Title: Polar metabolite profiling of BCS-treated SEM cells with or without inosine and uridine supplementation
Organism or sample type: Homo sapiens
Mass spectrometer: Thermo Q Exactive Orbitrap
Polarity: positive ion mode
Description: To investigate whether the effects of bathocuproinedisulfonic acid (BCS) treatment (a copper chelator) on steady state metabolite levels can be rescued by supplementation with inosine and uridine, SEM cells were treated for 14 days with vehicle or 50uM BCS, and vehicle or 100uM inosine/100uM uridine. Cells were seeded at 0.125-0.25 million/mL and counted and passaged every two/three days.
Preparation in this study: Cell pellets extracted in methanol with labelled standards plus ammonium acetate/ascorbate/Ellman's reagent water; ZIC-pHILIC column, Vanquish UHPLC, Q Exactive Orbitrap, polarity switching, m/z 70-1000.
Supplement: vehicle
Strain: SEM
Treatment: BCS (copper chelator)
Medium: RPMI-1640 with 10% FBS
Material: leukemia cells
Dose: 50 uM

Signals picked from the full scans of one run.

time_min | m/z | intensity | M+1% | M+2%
6.44 | 394.170 | 1.6e5 | - | -
6.44 | 400.305 | 1.5e5 | - | -
6.44 | 775.638 | 1.5e5 | - | -
6.44 | 216.196 | 1.3e5 | - | -
6.44 | 681.482 | 1.2e5 | - | -
6.44 | 834.600 | 1.1e5 | - | -
6.46 | 162.040 | 6.8e5 | - | -
6.46 | 325.124 | 3.1e5 | - | -
6.46 | 213.123 | 2.9e5 | - | -
6.46 | 116.104 | 2.9e5 | - | -
6.46 | 747.608 | 2.9e5 | - | -
6.46 | 263.192 | 2.4e5 | - | -
6.46 | 274.103 | 1.7e5 | - | -
6.46 | 366.053 | 1.7e5 | - | -
6.46 | 794.604 | 1.7e5 | - | -
6.46 | 236.076 | 1.5e5 | - | -
6.46 | 339.139 | 1.2e5 | - | -
6.48 | 367.049 | 5.2e5 | - | -
6.48 | 386.169 | 3.3e5 | - | -
6.48 | 308.133 | 2.4e5 | - | -
6.48 | 769.555 | 1.2e5 | - | -
6.48 | 214.071 | 1.1e5 | - | -
6.48 | 229.082 | 9.7e4 | - | -
6.50 | 191.038 | 5.1e5 | - | -
6.50 | 144.102 | 3.4e5 | - | -
6.50 | 309.227 | 3.3e5 | - | -
6.50 | 247.093 | 2.8e5 | - | -
6.50 | 331.137 | 2.7e5 | - | -
6.50 | 221.113 | 2.3e5 | - | -
6.50 | 156.102 | 2.0e5 | - | -
6.50 | 194.102 | 1.3e5 | - | -
6.50 | 814.685 | 1.1e5 | - | -
6.50 | 349.039 | 1.1e5 | - | -
6.52 | 814.462 | 3.2e5 | 62 | -
6.52 | 782.567 | 2.0e5 | - | -
6.52 | 498.167 | 1.4e5 | - | -
6.52 | 139.039 | 1.4e5 | - | -
6.52 | 488.140 | 1.3e5 | - | -
6.52 | 630.048 | 1.2e5 | - | -
6.52 | 204.123 | 1.2e5 | - | -
6.52 | 173.133 | 1.2e5 | - | -
6.52 | 492.096 | 1.2e5 | - | -
6.52 | 461.207 | 9.2e4 | - | -
6.54 | 329.047 | 6.6e5 | - | -
6.54 | 246.001 | 5.3e5 | - | -
6.54 | 253.104 | 4.5e5 | - | -
6.54 | 815.634 | 1.6e5 | - | -
6.54 | 266.087 | 1.5e5 | - | -
6.54 | 149.060 | 1.5e5 | - | -
6.54 | 445.383 | 1.5e5 | - | -
6.54 | 112.076 | 1.3e5 | - | -
6.54 | 570.457 | 1.2e5 | - | -
6.54 | 350.326 | 1.2e5 | - | -
6.54 | 186.124 | 1.1e5 | - | -
6.54 | 138.091 | 1.0e5 | - | -
6.54 | 157.050 | 9.8e4 | - | -
6.54 | 219.097 | 9.5e4 | - | -
6.56 | 249.108 | 4.7e5 | - | -
6.56 | 385.128 | 4.1e5 | - | -
6.56 | 774.634 | 2.2e5 | - | -
6.56 | 748.616 | 1.7e5 | - | -
6.56 | 171.076 | 1.5e5 | - | -
6.56 | 725.018 | 1.3e5 | - | -
6.56 | 345.022 | 1.2e5 | - | -
6.57 | 247.129 | 4.7e5 | - | -
6.57 | 368.099 | 1.8e5 | - | -
6.57 | 394.352 | 1.6e5 | - | -
6.57 | 385.073 | 1.3e5 | - | -
6.57 | 344.227 | 1.3e5 | - | -
6.57 | 371.315 | 1.2e5 | - | -
6.59 | 116.066 | 4.1e5 | - | -
6.61 | 244.129 | 2.7e5 | - | -
6.61 | 147.080 | 1.3e5 | - | -
6.61 | 240.108 | 1.2e5 | - | -
6.61 | 150.112 | 1.1e5 | - | -
6.63 | 252.071 | 1.9e5 | - | -
6.63 | 155.107 | 1.1e5 | - | -
6.63 | 188.128 | 9.8e4 | - | -
6.63 | 277.199 | 9.7e4 | - | -
6.65 | 116.037 | 3.0e5 | - | -
6.65 | 123.040 | 1.3e5 | - | -
6.65 | 621.439 | 9.1e4 | - | -
6.67 | 257.027 | 7.4e5 | - | -
6.67 | 422.129 | 1.5e5 | - | -
6.67 | 115.123 | 8.5e4 | - | -
6.69 | 116.067 | 3.0e5 | - | -
6.69 | 208.170 | 1.8e5 | - | -
6.69 | 307.113 | 1.7e5 | - | -
6.69 | 810.132 | 1.6e5 | - | -
6.69 | 125.090 | 1.4e5 | - | -
6.69 | 260.186 | 7.6e4 | - | -
6.71 | 354.336 | 6.0e5 | - | -
6.71 | 721.506 | 4.5e5 | - | -
6.71 | 412.389 | 3.6e5 | - | -
6.71 | 680.478 | 2.9e5 | - | -
6.71 | 154.044 | 2.4e5 | - | -
6.71 | 708.487 | 1.9e5 | - | -
6.71 | 300.201 | 1.9e5 | - | -
6.71 | 472.240 | 1.2e5 | - | -
6.71 | 424.363 | 1.1e5 | - | -
6.71 | 518.257 | 1.1e5 | - | -
6.71 | 461.206 | 1.0e5 | - | -
6.71 | 388.254 | 9.9e4 | - | -
6.73 | 116.066 | 3.6e5 | - | -
6.73 | 186.124 | 9.7e4 | - | -
6.75 | 140.071 | 1.9e5 | - | -
6.75 | 174.063 | 1.2e5 | - | -
6.77 | 149.027 | 2.5e5 | - | -
6.77 | 158.081 | 1.2e5 | - | -
6.79 | 345.081 | 1.3e5 | - | -
6.79 | 379.086 | 1.1e5 | - | -
6.79 | 431.079 | 1.1e5 | - | -
6.81 | 186.076 | 4.1e5 | - | -
6.81 | 190.050 | 1.6e5 | - | -
6.81 | 168.049 | 1.5e5 | - | -
6.81 | 175.123 | 7.8e4 | - | -
6.83 | 362.120 | 4.3e5 | - | -
6.83 | 344.090 | 4.3e5 | - | -
6.83 | 686.993 | 1.0e5 | - | -
6.83 | 125.071 | 1.0e5 | - | -
6.85 | 285.013 | 3.5e5 | - | -
6.85 | 114.091 | 2.1e5 | - | -
6.85 | 130.086 | 1.5e5 | - | -
6.85 | 179.064 | 1.1e5 | - | -
6.85 | 291.021 | 1.1e5 | - | -
6.85 | 311.108 | 1.0e5 | - | -
6.86 | 203.103 | 4.4e5 | - | -
6.86 | 428.130 | 2.4e5 | - | -
6.86 | 138.055 | 1.4e5 | - | -
6.86 | 406.131 | 1.4e5 | - | -
6.86 | 428.384 | 1.3e5 | - | -
6.86 | 515.090 | 1.2e5 | - | -
6.86 | 171.064 | 1.2e5 | - | -
6.86 | 353.324 | 1.0e5 | - | -
6.86 | 279.118 | 9.6e4 | - | -
6.88 | 366.116 | 3.6e5 | - | -
6.88 | 438.158 | 3.3e5 | - | -
6.88 | 191.105 | 3.1e5 | - | -
6.88 | 167.045 | 3.0e5 | - | -
6.88 | 666.132 | 1.8e5 | - | -
6.88 | 160.097 | 1.5e5 | - | -
6.90 | 98.984 | 4.8e5 | - | -
6.90 | 235.092 | 1.5e5 | - | -
6.90 | 144.066 | 1.4e5 | - | -
6.90 | 768.588 | 1.3e5 | - | -
6.90 | 371.315 | 9.4e4 | - | -
6.92 | 173.021 | 8.3e5 | - | -
6.92 | 185.056 | 7.4e5 | - | -
6.92 | 306.129 | 6.7e5 | - | -
6.92 | 438.100 | 5.3e5 | - | -
6.92 | 156.072 | 4.5e5 | - | -
6.92 | 413.061 | 2.9e5 | - | -
6.92 | 137.035 | 2.2e5 | - | -
6.92 | 441.057 | 2.2e5 | - | -
6.92 | 213.016 | 2.2e5 | - | -
6.92 | 89.035 | 2.0e5 | - | -
6.92 | 174.076 | 1.6e5 | - | -
6.92 | 155.034 | 1.3e5 | - | -
6.92 | 251.076 | 1.2e5 | - | -
6.92 | 164.995 | 1.2e5 | - | -
6.92 | 128.107 | 9.9e4 | - | -
6.94 | 217.071 | 2.7e5 | - | -
6.94 | 155.045 | 1.9e5 | - | -
6.94 | 84.509 | 1.5e5 | - | -
6.94 | 569.062 | 1.5e5 | - | -
6.94 | 87.623 | 1.2e5 | - | -
6.94 | 175.148 | 1.1e5 | - | -
6.94 | 137.023 | 9.9e4 | - | -
6.96 | 774.598 | 2.7e5 | - | -
6.96 | 236.150 | 2.7e5 | - | -
6.96 | 277.089 | 2.5e5 | - | -
6.96 | 156.066 | 2.0e5 | - | -
6.96 | 302.052 | 1.9e5 | - | -
6.96 | 322.106 | 1.9e5 | - | -
6.96 | 838.629 | 1.6e5 | - | -
6.96 | 398.129 | 1.5e5 | - | -
6.96 | 253.111 | 1.5e5 | - | -
6.96 | 785.587 | 1.5e5 | - | -
6.96 | 71.939 | 1.4e5 | - | -
6.96 | 137.079 | 9.8e4 | - | -
6.98 | 303.049 | 7.5e5 | - | -
6.98 | 305.001 | 4.2e5 | - | -
6.98 | 276.071 | 3.7e5 | - | -
6.98 | 300.994 | 2.4e5 | - | -
6.98 | 138.049 | 2.1e5 | - | -
6.98 | 322.009 | 1.8e5 | - | -
6.98 | 248.143 | 1.5e5 | - | -
6.98 | 333.061 | 1.4e5 | - | -
6.98 | 365.107 | 1.4e5 | - | -
6.98 | 229.957 | 1.3e5 | - | -
6.98 | 188.071 | 1.3e5 | - | -
6.98 | 277.199 | 1.2e5 | - | -
7.00 | 236.076 | 8.1e5 | - | -
7.00 | 231.050 | 7.3e5 | - | -
7.00 | 164.055 | 6.4e5 | - | -
7.00 | 275.073 | 5.6e5 | - | -
7.00 | 271.042 | 5.1e5 | - | -
7.00 | 196.073 | 4.1e5 | - | -
7.00 | 353.087 | 3.8e5 | - | -
7.00 | 284.097 | 2.7e5 | - | -
